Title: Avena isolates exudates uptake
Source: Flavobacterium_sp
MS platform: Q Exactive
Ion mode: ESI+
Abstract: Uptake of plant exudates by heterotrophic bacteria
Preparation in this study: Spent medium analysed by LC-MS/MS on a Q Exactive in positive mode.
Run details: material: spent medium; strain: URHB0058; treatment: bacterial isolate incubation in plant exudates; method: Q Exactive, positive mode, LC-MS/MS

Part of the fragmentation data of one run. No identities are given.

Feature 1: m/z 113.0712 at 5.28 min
68.0506|74
70.0298|182
71.0614|428
79.0552|30
95.0612|445
96.0089|115
96.0691|313
113.0717|1000

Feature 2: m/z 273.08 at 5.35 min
58.0664|106
69.9716|73
110.0367|60
123.1175|75
137.0464|1000
147.9090|83
212.8384|81
225.0886|593

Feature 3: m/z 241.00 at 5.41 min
60.0455|50
126.0670|1000
171.1149|34
196.0638|49
213.9932|615
223.9771|292
232.0045|454

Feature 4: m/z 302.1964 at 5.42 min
62.0612|36
102.0922|569
123.1175|122
184.1704|17
302.1972|1000

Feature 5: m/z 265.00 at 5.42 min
223.9777|421
241.9883|1000
256.0039|261

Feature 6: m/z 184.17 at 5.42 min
86.0974|36
102.0922|416
104.1078|1000
105.1112|43
128.1076|101
184.1702|180

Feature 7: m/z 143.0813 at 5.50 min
56.0505|26
57.0711|13
60.0455|57
68.0505|14
70.0659|14
71.0864|12
72.0454|141
83.0614|16
83.0865|16
84.0453|48
84.0817|15
96.0449|12
97.0294|15
97.0657|14
98.0609|22
99.0560|47
124.0753|12
125.0233|11
125.0716|20
126.0794|40
126.9832|12
143.0820|1000

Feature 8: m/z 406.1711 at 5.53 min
57.0346|199
61.0296|184
69.0345|105
73.0294|898
85.0294|418
97.0293|553
115.0397|1000
127.0396|172
133.0501|264
135.9671|45
145.0502|709
150.0768|336
163.0606|174
180.0868|65
223.0594|54
241.0707|202
259.0817|170
274.1275|75
295.1035|455
339.8889|45
348.1405|49
406.1711|193

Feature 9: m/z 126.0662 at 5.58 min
56.0507|5
69.0345|14
70.0297|20
81.0344|19
81.0456|19
81.0708|6
83.0612|39
84.0453|141
84.0817|6
85.0295|6
97.0293|5
98.0605|7
99.0446|7
108.0564|13
109.0404|43
109.0769|25
111.0214|6
126.0668|1000

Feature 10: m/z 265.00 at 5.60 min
223.9776|418
241.9882|1000
256.0039|291

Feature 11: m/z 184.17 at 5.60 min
72.0454|67
102.0921|744
104.1078|326
128.1076|1000
129.1111|38
184.1702|402

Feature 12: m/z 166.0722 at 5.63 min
103.0396|5
128.0461|15
149.0240|20
149.0464|16
166.0731|1000
